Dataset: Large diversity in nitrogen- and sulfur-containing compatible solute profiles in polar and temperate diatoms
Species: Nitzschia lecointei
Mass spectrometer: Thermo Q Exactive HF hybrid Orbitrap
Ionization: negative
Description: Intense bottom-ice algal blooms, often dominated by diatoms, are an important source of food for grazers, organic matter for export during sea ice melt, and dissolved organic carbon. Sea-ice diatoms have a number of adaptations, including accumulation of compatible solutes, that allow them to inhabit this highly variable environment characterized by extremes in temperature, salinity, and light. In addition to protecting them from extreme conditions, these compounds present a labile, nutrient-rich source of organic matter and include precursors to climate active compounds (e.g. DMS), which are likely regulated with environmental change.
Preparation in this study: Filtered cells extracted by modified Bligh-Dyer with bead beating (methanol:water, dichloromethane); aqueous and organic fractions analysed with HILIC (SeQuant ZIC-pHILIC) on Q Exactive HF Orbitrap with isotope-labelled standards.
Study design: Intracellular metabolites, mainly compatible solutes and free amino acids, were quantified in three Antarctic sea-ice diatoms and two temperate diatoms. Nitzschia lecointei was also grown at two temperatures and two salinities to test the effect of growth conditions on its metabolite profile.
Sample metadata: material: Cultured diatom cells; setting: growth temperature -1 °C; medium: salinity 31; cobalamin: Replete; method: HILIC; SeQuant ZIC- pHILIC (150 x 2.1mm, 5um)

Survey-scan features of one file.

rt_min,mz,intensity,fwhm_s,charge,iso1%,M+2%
17.18,216.089,1.5e5,31,-,-,-
17.21,69.008,2.1e5,10,-,-,-
17.21,72.992,1.8e5,19,-,-,-
17.21,96.976,1.2e5,9,-,-,-
17.21,119.060,1.2e5,23,-,-,-
17.23,122.035,5.9e5,10,-,-,-
17.23,173.083,2.1e5,12,-,-,-
17.23,74.993,1.3e5,38,-,-,-
17.24,90.009,3.6e5,8,-,-,-
17.24,210.078,1.3e5,14,-,-,-
17.26,61.998,2.0e5,5,-,-,-
17.28,206.163,1.2e5,14,-,-,-
17.28,205.073,8.7e4,6,-,-,-
17.31,141.001,1.4e5,33,-,-,-
17.34,101.060,9.8e4,11,-,-,-
17.36,61.017,3.1e5,19,-,-,-
17.36,60.967,3.0e5,13,-,-,-
17.36,328.880,1.4e5,44,-,-,-
17.37,60.869,5.4e5,6,-,-,-
17.37,173.046,2.5e5,9,-,-,-
17.37,112.039,1.4e5,10,-,-,-
17.37,138.030,8.8e4,9,-,-,-
17.39,171.012,1.3e5,14,-,-,-
17.39,216.089,1.1e5,5,-,-,-
17.39,148.952,9.2e4,13,-,-,-
17.41,89.013,1.7e5,6,-,-,-
17.41,73.028,1.4e5,10,-,-,-
17.41,183.067,1.3e5,8,-,-,-
17.42,96.056,2.4e5,31,-,-,-
17.42,105.935,1.7e5,11,-,-,-
17.42,115.003,1.2e5,12,-,-,-
17.48,61.027,2.7e5,36,-,-,-
17.48,61.005,2.2e5,18,-,-,-
17.48,143.107,2.0e5,57,-,-,-
17.48,129.091,1.1e5,10,-,-,-
17.50,110.043,1.9e5,37,-,-,-
17.50,72.008,1.5e5,29,-,-,-
17.50,191.019,1.4e5,36,-,-,-
17.53,158.046,1.5e5,13,-,-,-
17.53,89.023,1.3e5,20,-,-,-
17.53,108.039,1.1e5,8,-,-,-
17.55,60.979,3.0e5,16,-,-,-
17.57,133.059,1.5e5,48,-,-,-
17.57,220.936,1.0e5,7,-,-,-
17.58,60.980,4.1e5,15,-,-,-
17.58,201.078,1.9e5,16,-,-,-
17.60,80.011,1.8e5,11,-,-,-
17.60,204.913,8.4e4,4,-,-,-
17.61,60.869,5.0e5,14,-,-,-
17.61,113.023,1.4e5,20,-,-,-
17.63,61.017,3.0e5,5,-,-,-
17.63,114.935,2.0e5,83,-,-,-
17.65,108.019,6.2e5,15,-,-,-
17.65,162.067,6.1e5,9,-,-,-
17.65,124.051,5.7e5,10,-,-,-
17.65,160.051,5.3e5,8,-,-,-
17.65,189.078,5.0e5,16,-,-,-
17.65,149.046,5.0e5,12,-,-,-
17.65,161.046,4.3e5,21,-,-,-
17.65,125.035,4.1e5,11,-,-,-
17.65,69.008,3.8e5,11,-,-,-
17.65,187.062,3.7e5,15,-,-,-
17.65,134.071,3.5e5,5,-,-,-
17.65,173.046,3.1e5,21,-,-,-
17.65,146.035,2.9e5,13,-,-,-
17.65,139.050,2.8e5,14,-,-,-
17.65,94.029,2.8e5,12,-,-,-
17.65,164.046,2.5e5,31,-,-,-
17.65,127.050,2.4e5,30,-,-,-
17.65,216.089,2.4e5,18,-,-,-
17.65,76.987,2.1e5,8,-,-,-
17.65,60.967,2.1e5,11,-,-,-
17.65,84.019,1.9e5,12,-,-,-
17.65,150.030,1.9e5,35,-,-,-
17.65,188.057,1.9e5,25,-,-,-
17.65,72.992,1.9e5,18,-,-,-
17.65,178.062,1.9e5,14,-,-,-
17.65,123.019,1.8e5,14,-,-,-
17.65,184.062,1.8e5,14,-,-,-
17.65,165.078,1.8e5,16,-,-,-
17.65,92.032,1.7e5,6,-,-,-
17.65,73.028,1.7e5,33,-,-,-
17.65,135.067,1.4e5,14,-,-,-
17.65,151.062,1.3e5,9,-,-,-
17.65,112.039,1.1e5,15,-,-,-
17.66,113.035,2.4e5,36,-,-,-
17.66,227.479,2.1e5,14,-,-,-
17.66,213.074,2.0e5,8,-,-,-
17.68,175.062,5.6e5,30,-,-,-
17.68,121.040,4.9e5,11,-,-,-
17.68,99.019,4.1e5,14,-,-,-
17.68,152.046,2.9e5,19,-,-,-
17.68,146.072,2.7e5,24,-,-,-
17.68,191.057,2.2e5,31,-,-,-
17.68,120.019,2.2e5,25,-,-,-
17.68,98.035,2.1e5,12,-,-,-
17.68,79.029,2.0e5,8,-,-,-
17.68,193.073,1.8e5,14,-,-,-
17.68,166.957,1.8e5,30,-,-,-
17.68,108.056,1.7e5,31,-,-,-
17.68,205.073,1.7e5,13,-,-,-
17.68,225.089,1.5e5,13,-,-,-
17.68,210.078,1.5e5,14,-,-,-
17.68,185.083,1.3e5,17,-,-,-
17.69,60.974,1.5e5,22,-,-,-
17.73,144.056,3.8e5,13,-,-,-
17.73,172.062,3.3e5,23,-,-,-
17.73,135.055,2.7e5,20,-,-,-
17.73,227.480,2.2e5,52,-,-,-
17.73,203.094,2.1e5,12,-,-,-
17.73,64.000,1.6e5,7,-,-,-
17.73,204.089,1.2e5,14,-,-,-
17.73,232.084,1.2e5,10,-,-,-
17.73,146.054,9.6e4,8,-,-,-
17.74,141.001,1.8e5,26,-,-,-
17.74,174.067,1.7e5,26,-,-,-
17.76,148.952,1.0e5,10,-,-,-
17.77,143.107,1.9e5,10,-,-,-
17.77,74.993,1.4e5,29,-,-,-
17.79,115.039,1.6e5,61,-,-,-
17.81,188.939,1.9e5,20,-,-,-
17.82,115.075,1.8e5,9,-,-,-
17.82,328.880,1.3e5,13,-,-,-
17.82,149.008,1.2e5,7,-,-,-
17.84,60.869,4.5e5,9,-,-,-
17.87,214.081,2.1e5,17,-,-,-
17.87,61.009,2.0e5,32,-,-,-
17.87,198.954,1.9e5,22,-,-,-
17.87,84.008,1.7e5,58,-,-,-
17.87,112.039,1.6e5,8,-,-,-
17.89,60.869,5.4e5,10,-,-,-
17.89,60.958,2.1e5,18,-,-,-
17.89,258.882,1.5e5,10,-,-,-
17.92,227.477,2.0e5,13,-,-,-
17.93,171.067,6.2e5,25,-,-,-
17.93,198.078,2.8e5,14,-,-,-
17.93,112.998,1.4e5,27,-,-,-
17.93,145.097,1.3e5,10,-,-,-
17.93,101.060,9.5e4,4,-,-,-
17.95,111.055,6.2e5,7,-,-,-
17.95,133.051,6.1e5,11,-,-,-
17.95,124.051,5.6e5,8,-,-,-
17.95,97.040,5.5e5,6,-,-,-
17.95,125.035,5.4e5,6,-,-,-
17.95,93.008,5.0e5,5,-,-,-
17.95,138.066,4.8e5,8,-,-,-
17.95,69.008,4.8e5,11,-,-,-
17.95,147.067,4.8e5,11,-,-,-
17.95,99.019,4.4e5,9,-,-,-
17.95,111.019,4.3e5,4,-,-,-
17.95,177.078,4.2e5,5,-,-,-
17.95,116.024,4.0e5,9,-,-,-
17.95,133.040,3.5e5,30,-,-,-
17.95,187.062,3.5e5,14,-,-,-
17.95,123.019,2.7e5,9,-,-,-
17.95,190.073,2.4e5,55,-,-,-
17.95,84.019,2.3e5,8,-,-,-
17.95,117.019,2.2e5,19,-,-,-
17.95,76.003,2.2e5,14,-,-,-
17.95,139.050,2.1e5,6,-,-,-
17.95,98.035,2.0e5,22,-,-,-
17.95,201.078,2.0e5,9,-,-,-
17.95,100.039,1.9e5,37,-,-,-
17.95,191.093,1.6e5,13,-,-,-
17.95,228.089,1.2e5,8,-,-,-
17.95,165.078,1.1e5,9,-,-,-
17.96,60.869,6.0e5,6,-,-,-
17.96,105.935,1.4e5,9,-,-,-
18.00,61.017,3.1e5,24,-,-,-
18.03,143.107,1.7e5,12,-,-,-
18.03,138.019,9.2e4,11,-,-,-
18.04,256.891,1.2e5,13,-,-,-
18.06,173.083,2.5e5,45,-,-,-
18.06,173.046,2.3e5,14,-,-,-
18.06,140.046,1.6e5,7,-,-,-
18.06,108.039,1.5e5,15,-,-,-
18.06,120.019,1.4e5,6,-,-,-
18.06,220.936,1.3e5,12,-,-,-
18.06,183.067,1.3e5,16,-,-,-
18.06,115.003,1.1e5,17,-,-,-
18.06,164.939,8.1e4,6,-,-,-
18.08,80.011,1.2e5,8,-,-,-
18.09,74.993,1.3e5,12,-,-,-
18.09,164.082,1.0e5,16,-,-,-
18.11,139.050,1.7e5,19,-,-,-
18.12,88.003,1.5e5,21,-,-,-
18.12,91.021,1.5e5,5,-,-,-
18.12,123.901,1.3e5,11,-,-,-
18.12,112.998,1.1e5,5,-,-,-
18.12,99.008,1.1e5,5,-,-,-
18.12,129.091,9.1e4,8,-,-,-
18.14,107.037,1.3e5,13,-,-,-
18.16,61.027,2.9e5,9,-,-,-
18.16,128.034,1.5e5,61,-,-,-
18.16,112.039,1.2e5,18,-,-,-
18.17,328.880,1.6e5,11,-,-,-
18.17,179.057,9.7e4,7,-,-,-
18.19,205.073,1.4e5,14,-,-,-
18.19,119.060,1.0e5,7,-,-,-
18.20,157.051,5.5e5,17,-,-,-
18.20,159.067,5.5e5,9,-,-,-
18.20,133.051,5.5e5,9,-,-,-
18.20,166.062,2.1e5,16,-,-,-
18.20,150.030,2.0e5,22,-,-,-
18.20,138.030,1.9e5,9,-,-,-
18.20,165.078,1.8e5,13,-,-,-
18.20,184.062,1.5e5,6,-,-,-
18.20,72.008,1.4e5,9,-,-,-
18.20,151.050,1.3e5,6,-,-,-
18.20,137.046,1.2e5,10,-,-,-
18.20,210.078,1.2e5,8,-,-,-
18.20,135.019,9.3e4,7,-,-,-
18.22,108.056,1.7e5,7,-,-,-
18.24,61.017,3.2e5,13,-,-,-
18.24,60.978,2.2e5,12,-,-,-
18.25,60.967,2.4e5,6,-,-,-
18.25,178.062,1.7e5,7,-,-,-
18.27,94.029,1.6e5,16,-,-,-
18.28,227.481,2.0e5,33,-,-,-
18.28,171.012,9.2e4,7,-,-,-
18.28,151.062,9.1e4,15,-,-,-
18.33,60.974,1.8e5,17,-,-,-
18.35,60.967,2.7e5,23,-,-,-
18.35,220.936,1.3e5,11,-,-,-
18.36,175.062,6.1e5,4,-,-,-
18.36,119.024,3.8e5,3,-,-,-
18.36,135.055,2.3e5,24,-,-,-
18.36,228.089,1.8e5,11,-,-,-
18.36,174.067,1.7e5,15,-,-,-
18.36,120.019,1.6e5,25,-,-,-
18.36,133.059,1.3e5,6,-,-,-
18.38,76.003,2.0e5,6,-,-,-
18.38,94.029,1.8e5,10,-,-,-
18.40,156.056,1.0e5,7,-,-,-
18.41,66.009,6.3e5,11,-,-,-
18.41,97.040,3.5e5,9,-,-,-
18.44,107.024,6.4e5,10,-,-,-
18.44,164.046,2.5e5,11,-,-,-
18.44,69.008,2.4e5,12,-,-,-
18.44,67.029,1.9e5,9,-,-,-
18.44,137.940,1.8e5,6,-,-,-
18.44,108.056,1.8e5,10,-,-,-
18.44,72.992,1.7e5,28,-,-,-
18.44,138.030,1.5e5,26,-,-,-
18.44,191.093,1.4e5,16,-,-,-
18.44,108.039,1.4e5,18,-,-,-
18.44,110.043,1.4e5,11,-,-,-
18.46,73.028,1.6e5,27,-,-,-
18.46,148.952,1.3e5,19,-,-,-
18.47,146.054,9.8e4,7,-,-,-
18.49,141.001,1.5e5,53,-,-,-
18.49,72.008,1.4e5,11,-,-,-
18.49,193.073,1.2e5,22,-,-,-
18.51,131.082,3.8e5,8,-,-,-
18.51,115.075,1.4e5,81,-,-,-
18.52,213.074,2.4e5,7,-,-,-
18.52,61.005,2.2e5,15,-,-,-
18.52,119.060,1.2e5,7,-,-,-
18.54,89.013,1.9e5,17,-,-,-
18.54,295.034,1.1e5,16,-,-,-
18.54,91.021,1.0e5,14,-,-,-
18.55,191.019,1.2e5,8,-,-,-
18.55,123.901,1.1e5,8,-,-,-
18.58,128.034,1.2e5,10,-,-,-
18.58,335.027,9.6e4,7,-,-,-
18.60,188.057,1.7e5,17,-,-,-
18.60,115.003,1.3e5,17,-,-,-
18.60,184.062,1.2e5,12,-,-,-
18.61,61.027,3.1e5,25,-,-,-
18.61,229.062,1.7e5,40,-,-,-
18.63,174.107,2.4e5,10,-,-,-
18.63,235.079,2.2e5,35,-,-,-
18.63,139.050,1.4e5,6,-,-,-
18.65,80.011,1.3e5,7,-,-,-
18.65,94.029,1.2e5,4,-,-,-
18.65,157.012,1.1e5,5,-,-,-
18.65,228.089,1.1e5,7,-,-,-
18.66,149.008,1.6e5,19,-,-,-
18.68,110.024,1.4e5,24,-,-,-
18.68,123.901,1.0e5,6,-,-,-
18.69,61.115,6.1e5,35,-,-,-
18.69,61.010,1.4e5,13,-,-,-
18.71,249.970,1.1e5,17,-,-,-
18.72,134.071,2.0e5,34,-,-,-
18.72,104.024,1.7e5,12,-,-,-
18.72,84.019,1.6e5,24,-,-,-
18.72,191.057,1.5e5,9,-,-,-
18.72,165.040,1.2e5,11,-,-,-
18.72,179.057,9.4e4,5,-,-,-
18.72,114.055,8.2e4,12,-,-,-
18.74,195.086,4.3e5,32,-,-,-
18.74,112.039,1.2e5,11,-,-,-
18.75,301.051,1.7e5,16,-,-,-
18.75,198.954,1.5e5,49,-,-,-
18.75,161.082,1.4e5,11,-,-,-
18.75,142.040,9.9e4,9,-,-,-
18.77,60.974,1.5e5,11,-,-,-
18.78,337.907,2.1e5,44,-,-,-
18.78,72.992,1.3e5,14,-,-,-
18.80,227.477,1.8e5,18,-,-,-
18.80,178.059,1.8e5,37,-,-,-
18.82,60.957,2.7e5,23,-,-,-
18.83,60.869,5.8e5,46,-,-,-
18.83,139.050,1.6e5,16,-,-,-
18.83,138.019,8.7e4,10,-,-,-
18.85,61.027,3.2e5,12,-,-,-
18.85,88.003,1.4e5,21,-,-,-
18.85,172.957,9.3e4,5,-,-,-
18.86,122.035,6.2e5,8,-,-,-
18.86,185.083,1.4e5,13,-,-,-
18.86,205.073,1.3e5,13,-,-,-
18.86,213.088,1.2e5,6,-,-,-
18.86,228.089,1.2e5,9,-,-,-
18.86,133.059,1.1e5,16,-,-,-
18.86,123.901,8.6e4,12,-,-,-
18.88,61.017,3.3e5,15,-,-,-
18.88,119.060,1.5e5,9,-,-,-
18.89,214.080,2.5e5,24,-,-,-
18.91,191.093,1.1e5,17,-,-,-
18.92,171.012,1.3e5,31,-,-,-
18.94,61.009,1.6e5,15,-,-,-
18.94,201.078,1.6e5,7,-,-,-
18.94,174.067,1.3e5,16,-,-,-
18.96,108.019,6.1e5,4,-,-,-
18.96,90.009,6.0e5,7,-,-,-
18.96,76.003,3.4e5,11,-,-,-
18.96,67.029,2.3e5,23,-,-,-
18.96,76.987,2.1e5,7,-,-,-
18.96,295.034,1.5e5,6,-,-,-
18.96,196.063,1.2e5,15,-,-,-
18.96,183.067,1.2e5,11,-,-,-
18.96,176.057,1.1e5,7,-,-,-
18.97,256.891,1.6e5,32,-,-,-
18.97,60.974,1.5e5,5,-,-,-
18.99,95.979,1.6e5,73,-,-,-
18.99,80.011,1.0e5,4,-,-,-
19.02,127.050,1.7e5,35,-,-,-
19.02,225.089,1.5e5,13,-,-,-
19.03,60.967,3.1e5,10,-,-,-
19.05,94.029,2.1e5,23,-,-,-
19.05,210.078,1.3e5,18,-,-,-
19.06,74.993,2.1e5,26,-,-,-
19.08,61.027,2.7e5,22,-,-,-
19.08,227.477,2.1e5,6,-,-,-
19.08,72.992,1.4e5,8,-,-,-
19.08,73.028,1.4e5,9,-,-,-
19.10,61.017,2.6e5,10,-,-,-
19.10,115.003,1.0e5,9,-,-,-
19.11,98.955,1.4e5,39,-,-,-
19.13,166.062,1.8e5,36,-,-,-
19.13,119.060,1.7e5,8,-,-,-
19.13,84.019,1.4e5,8,-,-,-
19.13,191.057,1.3e5,13,-,-,-
19.13,203.093,9.8e4,13,-,-,-
19.13,294.904,9.3e4,7,-,-,-
19.14,122.035,6.1e5,14,-,-,-
19.14,108.019,5.1e5,8,-,-,-
19.14,60.957,2.8e5,8,-,-,-
19.14,69.008,2.1e5,28,-,-,-
19.14,108.056,2.1e5,25,-,-,-
19.14,201.078,1.8e5,11,-,-,-
19.14,139.050,1.7e5,8,-,-,-
19.14,91.021,1.5e5,13,-,-,-
19.14,94.004,1.3e5,7,-,-,-
19.14,112.039,1.3e5,8,-,-,-
19.14,151.062,9.3e4,5,-,-,-
19.16,166.054,1.5e5,52,-,-,-
19.16,128.034,1.4e5,8,-,-,-
19.17,61.115,6.3e5,5,-,-,-
19.17,111.019,3.4e5,17,-,-,-
19.17,60.973,2.0e5,30,-,-,-
19.17,67.029,1.9e5,6,-,-,-
19.17,227.480,1.9e5,7,-,-,-
19.17,135.030,1.2e5,5,-,-,-
19.17,110.024,1.2e5,25,-,-,-
19.17,88.003,1.1e5,14,-,-,-
19.21,105.935,9.6e4,16,-,-,-
19.22,61.004,3.4e5,23,-,-,-
19.22,133.059,1.3e5,13,-,-,-
19.24,123.901,1.1e5,14,-,-,-
19.27,114.055,1.0e5,6,-,-,-
19.28,60.957,3.2e5,58,-,-,-
19.28,172.957,1.4e5,37,-,-,-
19.28,149.008,1.1e5,9,-,-,-
19.32,227.478,2.2e5,13,-,-,-
19.32,204.089,1.4e5,7,-,-,-
19.32,166.957,1.3e5,18,-,-,-
19.33,61.027,3.0e5,12,-,-,-
19.33,164.939,1.2e5,10,-,-,-
19.35,61.005,2.5e5,22,-,-,-
19.35,200.094,1.0e5,17,-,-,-
19.36,60.869,5.3e5,15,-,-,-
19.36,60.967,3.1e5,8,-,-,-
19.36,84.008,2.0e5,63,-,-,-
19.36,64.000,1.5e5,9,-,-,-
19.36,249.970,1.2e5,8,-,-,-
19.38,120.019,1.3e5,8,-,-,-
19.38,171.012,1.3e5,25,-,-,-
19.38,161.083,1.2e5,17,-,-,-
19.39,90.009,4.3e5,7,-,-,-
